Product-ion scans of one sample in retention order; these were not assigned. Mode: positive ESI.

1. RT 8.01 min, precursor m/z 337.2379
105.0744 8, 109.1018 15, 120.0803 8, 145.1007 10, 171.1143 12, 199.1446 11, 245.1923 8, 293.1353 8, 335.2326 9, 337.2365 100

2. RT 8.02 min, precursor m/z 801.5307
355.2638 4, 373.2753 7, 391.2842 8, 392.2900 3, 411.2523 100, 412.2558 28, 413.2680 89, 414.2705 22, 431.2797 3

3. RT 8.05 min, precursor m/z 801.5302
355.2661 4, 373.2746 6, 391.2845 7, 411.2523 90, 411.3111 3, 412.2560 20, 413.2684 100, 414.2716 22, 415.2715 3, 431.2794 4

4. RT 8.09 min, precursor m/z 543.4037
119.0843 14, 197.1308 13, 298.2752 100, 299.2779 42, 322.2737 18, 400.3109 22, 412.3050 17, 453.3707 93, 454.3813 19, 543.3994 25

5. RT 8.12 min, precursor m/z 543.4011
200.1258 22, 228.1273 24, 298.2764 100, 299.2791 26, 322.2722 30, 412.3097 22, 453.3694 88, 455.3653 21, 509.3247 22, 541.3138 24

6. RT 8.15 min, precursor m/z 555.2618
148.1196 6, 163.1469 7, 175.1482 6, 187.1096 6, 193.1151 6, 201.1721 6, 238.1163 6, 325.2249 6, 511.2338 7, 555.2623 100

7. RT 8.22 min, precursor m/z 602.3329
122.0611 11, 152.0701 14, 188.0935 28, 206.1065 11, 220.0365 10, 299.2592 100, 300.2628 26, 301.2669 14, 500.2800 21, 518.2841 32

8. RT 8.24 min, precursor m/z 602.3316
122.0598 11, 152.0719 16, 188.0925 36, 189.0956 12, 243.2363 12, 299.2592 100, 300.2632 20, 518.2907 25, 519.2953 11, 566.3112 11

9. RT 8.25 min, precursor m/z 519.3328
107.0879 11, 143.0840 12, 159.1185 12, 184.0722 23, 279.1585 12, 353.2492 11, 501.3239 15, 517.3166 23, 517.3807 36, 519.3297 100

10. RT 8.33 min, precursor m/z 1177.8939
339.2698 7, 357.2831 100, 358.2849 34, 359.2879 4, 375.2918 20, 376.2953 5, 785.5977 12, 786.6008 6

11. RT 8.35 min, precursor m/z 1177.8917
339.2702 6, 357.2819 100, 358.2841 26, 359.2868 3, 375.2914 16, 376.2941 4, 785.5970 8, 786.6003 4

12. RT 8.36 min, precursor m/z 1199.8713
413.2675 29, 414.2718 10, 415.2837 100, 416.2870 28, 417.2891 6, 433.2936 12, 434.2978 4, 807.5765 12, 808.5797 7

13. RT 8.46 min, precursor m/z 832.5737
299.2596 100, 300.2648 26, 357.2784 8, 379.2232 11, 413.2730 5, 422.2693 27, 440.2799 72, 441.2838 14, 445.2586 6, 517.3089 6

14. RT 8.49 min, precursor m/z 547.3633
161.0960 6, 167.1041 6, 168.1052 8, 180.1049 14, 186.1303 6, 279.1530 6, 416.2998 9, 544.3369 9, 545.3474 51, 547.3636 100

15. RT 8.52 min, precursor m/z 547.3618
180.1005 9, 201.1371 6, 263.1668 9, 290.1786 6, 308.2028 6, 445.2162 6, 529.3561 6, 544.3417 7, 545.3445 45, 547.3597 100

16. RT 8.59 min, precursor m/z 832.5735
216.0675 9, 268.2636 12, 299.2592 100, 300.2616 25, 379.2294 11, 422.2685 28, 440.2780 85, 441.2799 27, 442.2762 10, 509.2987 6

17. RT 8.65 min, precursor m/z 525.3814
109.1011 64, 133.1035 64, 145.0992 68, 147.1172 100, 149.1327 58, 159.1172 89, 184.0727 57, 187.1492 60, 251.1996 60, 315.2273 58

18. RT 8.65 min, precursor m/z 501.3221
133.1016 27, 161.0946 20, 161.1301 20, 184.0067 22, 205.1614 25, 485.3245 23, 486.3248 25, 499.3023 50, 499.3530 32, 501.3236 100

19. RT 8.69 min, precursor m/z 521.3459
111.0798 10, 121.1017 13, 124.9998 21, 131.0853 10, 145.0972 12, 147.1183 12, 184.0736 100, 185.0797 10, 519.3306 27, 521.3478 25

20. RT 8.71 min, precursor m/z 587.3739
109.1098 15, 123.1161 18, 126.0909 16, 180.0990 19, 213.0542 16, 298.1446 15, 299.1388 18, 365.2678 45, 585.2855 18, 587.3752 100

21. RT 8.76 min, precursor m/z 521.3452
184.0740 100, 213.1637 32, 215.1862 20, 241.1653 22, 251.1996 19, 430.3308 25, 518.3467 58, 519.3362 36, 519.3939 25, 521.3440 51

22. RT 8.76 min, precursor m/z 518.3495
110.0625 21, 119.0864 19, 184.0735 78, 357.2775 19, 374.3075 72, 429.3269 36, 430.3317 36, 515.3699 24, 516.3723 22, 518.3485 100

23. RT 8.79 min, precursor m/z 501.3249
175.1504 20, 177.1278 30, 215.1423 19, 434.2874 21, 463.3438 19, 483.3187 32, 484.3269 21, 499.3114 33, 499.3617 45, 501.3247 100

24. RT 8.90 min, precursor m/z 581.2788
149.1301 8, 187.1472 9, 458.3262 30, 459.3300 13, 503.4191 11, 537.2585 7, 543.3708 8, 561.3222 8, 578.4228 9, 581.2770 100

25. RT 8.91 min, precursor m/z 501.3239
121.0634 19, 123.1176 19, 133.1034 25, 233.1492 19, 241.1575 21, 483.3189 35, 498.3632 19, 499.3048 28, 499.3842 25, 501.3304 100

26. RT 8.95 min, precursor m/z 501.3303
107.0848 17, 119.0861 25, 135.1176 18, 191.0656 17, 205.1206 20, 483.3187 29, 484.3229 33, 499.3040 29, 499.3741 41, 501.3249 100

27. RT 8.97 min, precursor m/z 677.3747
175.1066 5, 189.1033 4, 190.1324 4, 215.1774 6, 403.2879 4, 461.7664 4, 515.3290 12, 516.3288 6, 675.3530 6, 677.3743 100

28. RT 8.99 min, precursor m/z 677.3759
106.0486 6, 293.2103 8, 347.1728 9, 359.1784 7, 366.2385 6, 515.3194 12, 658.4675 7, 675.3538 7, 675.4961 7, 677.3757 100

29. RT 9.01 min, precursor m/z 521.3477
104.1080 42, 157.1036 24, 184.0745 100, 297.1678 21, 339.2263 24, 483.3265 19, 518.3550 17, 519.3417 30, 519.3854 20, 521.3490 31

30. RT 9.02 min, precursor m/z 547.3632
149.1003 9, 184.0735 11, 211.1494 10, 261.1465 11, 277.2186 9, 279.1600 10, 339.2318 16, 529.3151 10, 545.3439 35, 547.3643 100

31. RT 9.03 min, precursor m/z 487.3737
105.0704 25, 119.0852 20, 145.1021 30, 147.1181 22, 171.1161 18, 187.1466 19, 203.1381 19, 273.2244 18, 405.3221 19, 487.3777 100

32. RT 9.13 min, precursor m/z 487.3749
145.0990 11, 147.1168 12, 153.0564 12, 195.1397 9, 231.1421 10, 355.2620 9, 373.2893 9, 459.3305 12, 485.3359 22, 487.3766 100

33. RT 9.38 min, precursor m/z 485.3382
129.0730 3, 151.0759 4, 163.1120 3, 168.0999 5, 313.2738 14, 314.2771 4, 467.3275 3, 469.2957 4, 483.3421 3, 485.3388 100

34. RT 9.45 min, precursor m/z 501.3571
135.0829 5, 190.0365 4, 223.1705 4, 255.1741 4, 263.1975 5, 335.1720 5, 376.2764 4, 485.3154 4, 499.3765 21, 501.3562 100

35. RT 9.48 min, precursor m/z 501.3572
119.0811 6, 157.0992 7, 187.1585 7, 221.1515 7, 248.1831 6, 481.3692 6, 484.3334 6, 499.3120 6, 499.3782 34, 501.3550 100

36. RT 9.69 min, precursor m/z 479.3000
149.0962 20, 161.1300 19, 163.1158 20, 165.0916 100, 189.0877 24, 205.1235 24, 289.2116 22, 317.2095 40, 405.2647 21, 477.3176 37

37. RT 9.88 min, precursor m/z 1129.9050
195.1380 3, 323.2750 4, 341.2855 12, 342.2886 4, 359.2971 100, 360.2998 23, 361.3024 3

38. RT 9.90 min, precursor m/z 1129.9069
149.1329 3, 195.1384 3, 323.2743 4, 341.2854 13, 342.2877 3, 359.2972 100, 360.2998 24

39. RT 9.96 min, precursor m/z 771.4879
149.1323 6, 167.1038 6, 357.2784 6, 359.2946 18, 360.3004 7, 399.2874 48, 400.2880 8, 431.2742 6, 755.5297 9, 771.4887 100

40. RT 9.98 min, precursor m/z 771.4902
133.0871 6, 167.1142 6, 195.1421 8, 357.2798 7, 359.2927 13, 397.2708 7, 399.2890 61, 400.2926 14, 415.2546 7, 771.4907 100

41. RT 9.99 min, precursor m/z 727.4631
149.1315 5, 203.1788 5, 297.2504 5, 301.1447 5, 357.2773 7, 359.2993 5, 429.3014 6, 718.4305 4, 725.4767 6, 727.4613 100

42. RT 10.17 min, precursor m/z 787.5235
306.2816 22, 355.2636 27, 356.2655 14, 357.2758 18, 413.2360 32, 431.2473 59, 449.2578 77, 450.2645 26, 785.4702 39, 787.5227 100

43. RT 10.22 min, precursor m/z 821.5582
133.0861 9, 346.2701 11, 355.2655 10, 398.2773 8, 447.2507 9, 499.3399 65, 500.3471 28, 501.3517 8, 819.5460 13, 821.5595 100

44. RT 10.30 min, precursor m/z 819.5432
177.1153 3, 353.2495 3, 355.2651 16, 356.2686 11, 372.2610 3, 375.2486 4, 413.2688 3, 519.3046 4, 521.3276 4, 819.5421 100

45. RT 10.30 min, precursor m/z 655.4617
261.2225 15, 265.2514 18, 283.2626 15, 335.1709 15, 337.1828 95, 338.1899 14, 355.1949 100, 356.1964 28, 653.3907 21, 655.4573 18

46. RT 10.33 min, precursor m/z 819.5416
338.2560 6, 355.2616 21, 356.2671 13, 357.2705 6, 413.2614 5, 499.3398 7, 517.2977 5, 519.3067 7, 539.3250 5, 819.5421 100

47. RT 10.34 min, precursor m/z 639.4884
319.2307 9, 321.2112 21, 322.2210 10, 339.2210 100, 340.2245 21, 357.2324 80, 358.2345 17, 375.2435 29, 376.2445 19, 639.4944 17

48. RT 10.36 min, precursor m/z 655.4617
247.2430 11, 261.2209 21, 283.2628 11, 335.1685 19, 337.1823 94, 338.1864 23, 354.1985 9, 355.1939 100, 356.1978 32, 653.3867 10

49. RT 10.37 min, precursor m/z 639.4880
321.2122 26, 322.2166 16, 323.2558 18, 339.2213 70, 340.2237 32, 357.2335 100, 358.2390 18, 375.2424 38, 376.2416 20, 639.4879 27

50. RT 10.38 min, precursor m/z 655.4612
261.2194 14, 301.1425 13, 335.1683 21, 337.1837 77, 338.1845 31, 353.2685 14, 355.1943 100, 356.1964 28, 371.1928 16, 373.2033 29

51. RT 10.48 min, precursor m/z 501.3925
131.0849 4, 206.0676 3, 261.1858 4, 429.2324 3, 447.2476 5, 463.2136 3, 481.1810 3, 498.3651 3, 499.3749 12, 501.3927 100

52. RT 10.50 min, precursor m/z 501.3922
163.1195 4, 201.1636 4, 371.1645 4, 395.2566 4, 411.2157 4, 447.2456 6, 448.2505 4, 483.3783 4, 499.3817 5, 501.3923 100

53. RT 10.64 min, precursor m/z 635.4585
321.2404 70, 335.1272 37, 335.2281 16, 337.2086 93, 355.2155 100, 356.2200 31, 373.2266 56, 373.2693 12, 374.2270 19, 635.4581 25

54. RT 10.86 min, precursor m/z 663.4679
247.2027 9, 291.2365 16, 330.8432 8, 349.2369 21, 355.2240 10, 377.2612 9, 585.3325 9, 650.5027 9, 653.3145 8, 663.4671 100

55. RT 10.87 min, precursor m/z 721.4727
338.2198 9, 349.2328 8, 353.2393 11, 471.3359 10, 553.2795 8, 604.2822 8, 663.4675 10, 690.2142 10, 700.4718 11, 721.4734 100

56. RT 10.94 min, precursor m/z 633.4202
277.1405 5, 279.1055 6, 317.3144 5, 328.2274 5, 330.2002 6, 365.2015 5, 514.3776 6, 575.4082 7, 631.4688 8, 633.4213 100

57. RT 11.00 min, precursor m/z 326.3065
93.0703 53, 107.0835 64, 109.0977 100, 122.1057 51, 135.1198 69, 149.1348 50, 191.1808 51, 308.2969 89, 309.2816 64, 310.2820 54

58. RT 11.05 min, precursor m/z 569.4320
133.0941 12, 167.0088 12, 178.1258 16, 326.2855 13, 337.2178 17, 426.3356 26, 427.3410 29, 444.3474 100, 445.3514 32, 509.4034 12

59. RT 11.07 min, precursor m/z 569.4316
232.1826 10, 393.3382 10, 426.3372 12, 427.3421 13, 444.3479 100, 445.3513 47, 446.3556 12, 551.4191 13, 567.4402 11, 569.4316 10

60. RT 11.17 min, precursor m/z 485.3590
119.0846 20, 127.0731 10, 317.1903 16, 321.2709 11, 401.1785 12, 447.3354 10, 457.2280 10, 482.3737 15, 483.3067 12, 485.3641 100

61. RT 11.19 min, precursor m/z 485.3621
119.0910 9, 148.9964 9, 149.0959 9, 163.1474 11, 225.1841 10, 262.1474 12, 306.2899 9, 317.1887 12, 483.3134 16, 485.3620 100

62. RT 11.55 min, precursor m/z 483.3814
182.9599 12, 187.1076 19, 233.1580 11, 243.2342 12, 256.1369 11, 341.1176 12, 357.2217 13, 403.2515 11, 481.3713 43, 483.3816 100

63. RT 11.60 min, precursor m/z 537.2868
437.2679 15, 438.2749 4, 449.2318 6, 463.2559 5, 508.2410 8, 509.2935 30, 510.2966 12, 511.3015 5, 522.2599 12, 537.2866 100

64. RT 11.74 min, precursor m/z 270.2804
109.0995 21, 111.0802 18, 134.9640 20, 143.0887 21, 145.1031 20, 163.1104 28, 187.1447 19, 201.1597 17, 258.2014 24, 270.2790 100

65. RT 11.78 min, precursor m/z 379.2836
184.9872 20, 185.0088 26, 227.0536 18, 319.1970 15, 325.1762 16, 334.1542 18, 336.1761 27, 337.2044 18, 377.3309 14, 379.2803 100

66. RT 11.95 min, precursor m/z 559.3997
140.0743 17, 161.1453 17, 176.1575 17, 216.0995 17, 231.0969 17, 273.2256 24, 542.5225 18, 543.4752 18, 557.3816 26, 559.3974 100

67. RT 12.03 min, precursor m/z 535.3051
123.0784 12, 133.1101 13, 141.0522 14, 159.1155 16, 239.1140 12, 247.1656 15, 311.2222 22, 312.2203 13, 520.3950 14, 535.3076 100

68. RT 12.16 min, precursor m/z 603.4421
140.0703 68, 141.0735 33, 143.0851 19, 147.1171 22, 183.1138 30, 227.0731 20, 279.2305 32, 315.0491 24, 327.2243 22, 603.4495 100

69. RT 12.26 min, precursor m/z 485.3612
160.1198 11, 177.0555 15, 203.1729 13, 270.0084 11, 300.1323 12, 344.2708 11, 373.2271 16, 400.9354 12, 483.3922 30, 485.3609 100

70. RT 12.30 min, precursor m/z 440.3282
140.0676 18, 147.1179 7, 149.0934 11, 158.0358 23, 172.9900 10, 190.9964 8, 197.0153 7, 305.2794 11, 315.1626 10, 440.3258 100

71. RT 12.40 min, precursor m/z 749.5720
163.1496 22, 175.1444 12, 181.1197 12, 189.1613 12, 207.1429 13, 321.2572 20, 355.2619 22, 356.2574 15, 357.2796 100, 392.2897 12

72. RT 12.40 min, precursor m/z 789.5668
271.1887 4, 317.1616 4, 358.2861 8, 397.2730 23, 398.1262 4, 449.3030 5, 489.7310 3, 570.4001 3, 643.4995 3, 789.5673 100

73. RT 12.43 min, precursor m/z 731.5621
161.1325 10, 175.1500 15, 189.1637 9, 195.1373 10, 201.1630 11, 215.1822 11, 221.1566 13, 247.1702 12, 357.2804 100, 358.2822 36

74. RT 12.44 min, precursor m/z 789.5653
132.0892 6, 184.0754 8, 188.1065 6, 358.2799 11, 397.2715 18, 455.3253 7, 485.3612 7, 519.2752 6, 756.7002 7, 789.5651 100

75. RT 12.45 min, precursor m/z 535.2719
283.1876 4, 434.2453 4, 435.2557 6, 436.2616 4, 447.2159 6, 461.2343 8, 506.2310 5, 507.2800 13, 508.2785 5, 535.2715 100

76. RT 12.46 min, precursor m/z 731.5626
175.1497 12, 189.1651 11, 201.1629 14, 207.1404 10, 215.1779 13, 221.1559 10, 275.1997 9, 339.2718 11, 357.2794 100, 358.2837 29

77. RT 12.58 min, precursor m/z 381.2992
114.0904 39, 130.9983 39, 170.9958 39, 181.0507 39, 184.9892 39, 185.0098 100, 189.0054 54, 191.0031 52, 199.0238 40, 203.0180 37

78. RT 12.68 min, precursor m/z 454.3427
172.0488 23, 173.0517 10, 218.1319 9, 277.0035 9, 305.2825 19, 306.2806 9, 328.2375 10, 383.9215 9, 411.3704 13, 454.3421 100

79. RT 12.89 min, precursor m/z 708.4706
133.0838 29, 184.0728 21, 273.2270 22, 283.2433 24, 401.3359 21, 406.2408 19, 406.3345 24, 534.5333 36, 704.9331 19, 708.4717 100

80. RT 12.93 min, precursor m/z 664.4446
151.0670 12, 166.0904 19, 177.1150 23, 188.1031 13, 319.1425 13, 377.2262 13, 495.2864 12, 507.5127 13, 524.4990 19, 664.4446 100

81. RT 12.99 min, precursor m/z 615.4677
166.0910 31, 177.1129 21, 235.1066 15, 335.2222 71, 337.2344 16, 338.2338 21, 600.4753 16, 613.3496 20, 613.4502 16, 615.4692 100

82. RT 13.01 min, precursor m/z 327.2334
116.9760 8, 210.8904 15, 215.8920 12, 230.1379 8, 238.8952 8, 244.8895 9, 283.1006 8, 285.2901 8, 325.2135 17, 327.2336 100

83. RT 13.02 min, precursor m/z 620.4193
289.9466 27, 413.9847 30, 415.9796 30, 455.9872 30, 475.9980 41, 477.9947 67, 540.0149 100, 541.0132 31, 558.0216 36, 620.4199 70

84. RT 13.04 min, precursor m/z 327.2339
126.1037 7, 155.1453 7, 165.1158 11, 186.1101 7, 210.8825 7, 215.1442 7, 240.1103 8, 293.1038 7, 325.2210 11, 327.2353 100

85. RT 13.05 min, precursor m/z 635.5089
194.1320 5, 277.2084 3, 327.2284 3, 347.3312 3, 352.9588 3, 497.1327 3, 629.5101 3, 632.4694 3, 633.4941 7, 635.5104 100

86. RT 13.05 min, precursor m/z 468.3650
140.0710 22, 167.0155 10, 186.0672 24, 187.0726 15, 211.1104 10, 305.2852 16, 310.1945 10, 465.3267 14, 466.1932 11, 468.3623 100

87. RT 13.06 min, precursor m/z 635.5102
160.0585 3, 194.1264 4, 262.1904 4, 321.2419 4, 335.1555 4, 545.4158 3, 589.2303 4, 633.4294 4, 633.4910 9, 635.5105 100

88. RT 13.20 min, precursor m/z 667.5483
189.1700 2, 249.1877 3, 299.1711 2, 321.2469 2, 333.2021 2, 413.7881 2, 444.4180 2, 622.0386 3, 665.4973 6, 667.5470 100

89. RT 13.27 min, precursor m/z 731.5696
135.1198 8, 149.1325 7, 175.1496 10, 201.1655 12, 215.1830 12, 221.1520 7, 247.1732 12, 339.2690 8, 357.2825 100, 358.2861 25

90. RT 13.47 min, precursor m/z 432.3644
151.0764 40, 152.0852 14, 163.1135 12, 164.0852 27, 165.0914 22, 177.0931 7, 189.0922 14, 191.1087 100, 192.1132 18, 205.1224 14

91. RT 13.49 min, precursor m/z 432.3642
135.0831 20, 151.0769 83, 152.0842 15, 158.9619 13, 164.0849 25, 165.0883 13, 189.0954 14, 191.1094 100, 192.1133 16, 205.1261 19

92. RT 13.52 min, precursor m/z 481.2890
54.0019 12, 183.1226 7, 186.0799 9, 192.9811 9, 210.0948 7, 217.0401 8, 233.1658 8, 236.0942 7, 265.1853 8, 481.2870 100

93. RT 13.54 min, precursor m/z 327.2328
186.2231 7, 197.1341 7, 232.8665 10, 253.0730 7, 256.2650 9, 256.8924 8, 284.3012 14, 325.2155 7, 325.3372 8, 327.2338 100

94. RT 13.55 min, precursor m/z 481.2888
137.1314 11, 144.0650 11, 177.0870 12, 177.1230 11, 194.0927 12, 221.1355 11, 235.2434 13, 325.2115 14, 418.3761 13, 481.2859 100

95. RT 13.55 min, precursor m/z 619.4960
331.9589 25, 339.2539 43, 393.9741 43, 455.9902 38, 476.0010 43, 477.9964 46, 540.0110 100, 558.0189 64, 617.4788 30, 619.4970 36

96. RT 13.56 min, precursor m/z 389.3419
124.0829 8, 138.0921 7, 149.0239 100, 150.0290 9, 207.1262 9, 244.1771 8, 247.9405 7, 263.2982 8, 387.2535 9, 389.3388 17

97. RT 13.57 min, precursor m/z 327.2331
165.0506 8, 184.0274 8, 192.8733 8, 220.8655 10, 230.8716 8, 233.9003 9, 267.1731 9, 284.3012 14, 325.2173 29, 327.2314 100

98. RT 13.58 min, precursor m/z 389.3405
149.0251 100, 219.1330 12, 222.1327 11, 239.1834 12, 253.2045 11, 330.3179 12, 331.1783 11, 354.1726 11, 387.2155 17, 389.3457 31

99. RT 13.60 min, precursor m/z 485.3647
184.8993 6, 219.0594 6, 258.1532 6, 298.1956 6, 305.0723 6, 412.4712 6, 471.4039 6, 483.3331 6, 483.3927 13, 485.3656 100

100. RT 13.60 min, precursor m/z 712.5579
175.1488 22, 201.1662 23, 250.2557 18, 262.2554 100, 263.2584 18, 337.2543 26, 339.2687 20, 414.3065 50, 415.3067 28, 534.4935 21

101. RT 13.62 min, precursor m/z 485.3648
187.0810 18, 196.1112 16, 340.7237 15, 351.1081 15, 351.1938 15, 382.3646 27, 470.1576 16, 482.2967 18, 483.3759 18, 485.3660 100

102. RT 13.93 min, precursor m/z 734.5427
244.1647 7, 423.2509 8, 434.2640 8, 436.2863 9, 454.2990 76, 455.2983 27, 455.3800 7, 456.3009 9, 732.5569 7, 734.5416 100

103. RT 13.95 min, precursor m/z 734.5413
121.1070 14, 186.1286 13, 389.2203 13, 415.3181 18, 434.2779 20, 454.2981 88, 454.3599 14, 455.2995 41, 717.5457 13, 734.5417 100

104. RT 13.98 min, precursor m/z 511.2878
142.9385 100, 252.2439 13, 336.8034 14, 343.2218 17, 408.7917 18, 426.8126 20, 463.4024 15, 509.2924 16, 509.3533 13, 509.4509 72

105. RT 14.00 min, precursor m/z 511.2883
74.8737 12, 109.1066 11, 142.9402 54, 262.1415 11, 274.8135 12, 316.7997 16, 318.7960 13, 363.7913 16, 508.3309 15, 509.4540 100

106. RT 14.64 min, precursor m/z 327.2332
158.9666 15, 186.2231 16, 192.8741 16, 217.8889 11, 220.8783 11, 230.8896 12, 233.9040 37, 261.8967 12, 325.2217 31, 327.2338 100

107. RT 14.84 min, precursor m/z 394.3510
134.0978 32, 135.1026 11, 153.0219 14, 156.9816 12, 158.9646 32, 303.2359 15, 324.3098 14, 325.2232 12, 349.2442 15, 394.3528 100

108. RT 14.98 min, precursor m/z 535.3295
110.8892 14, 161.0986 14, 181.8339 15, 227.0930 12, 291.8116 11, 360.2666 16, 361.7924 12, 381.8000 14, 389.1541 12, 535.3267 100

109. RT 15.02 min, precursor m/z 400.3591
100.0807 10, 172.1373 29, 176.9936 9, 203.0245 12, 216.1188 8, 249.1472 9, 306.9886 10, 345.6730 9, 362.9995 8, 400.3621 100

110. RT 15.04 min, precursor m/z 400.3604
100.9576 10, 116.0682 10, 172.1345 25, 233.0832 10, 234.0926 11, 285.9568 10, 351.9619 10, 355.1924 12, 398.3509 16, 400.3602 100

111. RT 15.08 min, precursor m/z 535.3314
116.0745 14, 140.0424 14, 149.0266 12, 162.0485 13, 262.8694 17, 316.8245 12, 318.7946 16, 339.1367 14, 408.7923 20, 535.3277 100

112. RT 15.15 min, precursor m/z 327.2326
126.9686 8, 216.8945 10, 217.8845 12, 220.8748 10, 232.8633 12, 233.9010 16, 243.8865 10, 261.8927 13, 325.2199 15, 327.2335 100

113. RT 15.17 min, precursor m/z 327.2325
210.8861 13, 215.8908 16, 220.8713 14, 221.8719 16, 230.8676 15, 233.8982 12, 235.9029 16, 263.8967 12, 325.2161 21, 327.2339 100

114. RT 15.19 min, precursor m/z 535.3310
135.0905 15, 147.0047 15, 291.8067 31, 324.2045 14, 343.8269 15, 371.2135 15, 397.2450 14, 408.7893 19, 471.7270 15, 535.3273 100

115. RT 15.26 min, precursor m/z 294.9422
71.8890 10, 99.9713 9, 115.9651 100, 117.9626 82, 118.9695 10, 119.9584 16, 158.9646 20, 211.9448 15, 229.9618 24, 293.1132 10

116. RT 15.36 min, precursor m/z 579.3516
155.0382 11, 284.0634 11, 288.2396 11, 361.0056 12, 411.2648 12, 413.2148 13, 439.1199 14, 547.3373 11, 577.4036 12, 579.3503 100

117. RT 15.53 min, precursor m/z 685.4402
284.8157 12, 295.1542 13, 317.1737 11, 338.7549 10, 383.7247 11, 422.2725 13, 498.1180 14, 515.1819 12, 683.4418 17, 685.4379 100

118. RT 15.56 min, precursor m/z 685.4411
217.0422 11, 285.0755 11, 302.1929 10, 338.1150 12, 356.9904 11, 401.1640 10, 572.3699 9, 683.3665 12, 683.4416 16, 685.4418 100

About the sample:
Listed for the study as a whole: Homo sapiens, Rattus norvegicus
Instrument: maXis
Preparation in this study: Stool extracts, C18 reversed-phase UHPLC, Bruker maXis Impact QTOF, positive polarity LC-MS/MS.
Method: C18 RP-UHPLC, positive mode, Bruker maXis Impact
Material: stool
Study: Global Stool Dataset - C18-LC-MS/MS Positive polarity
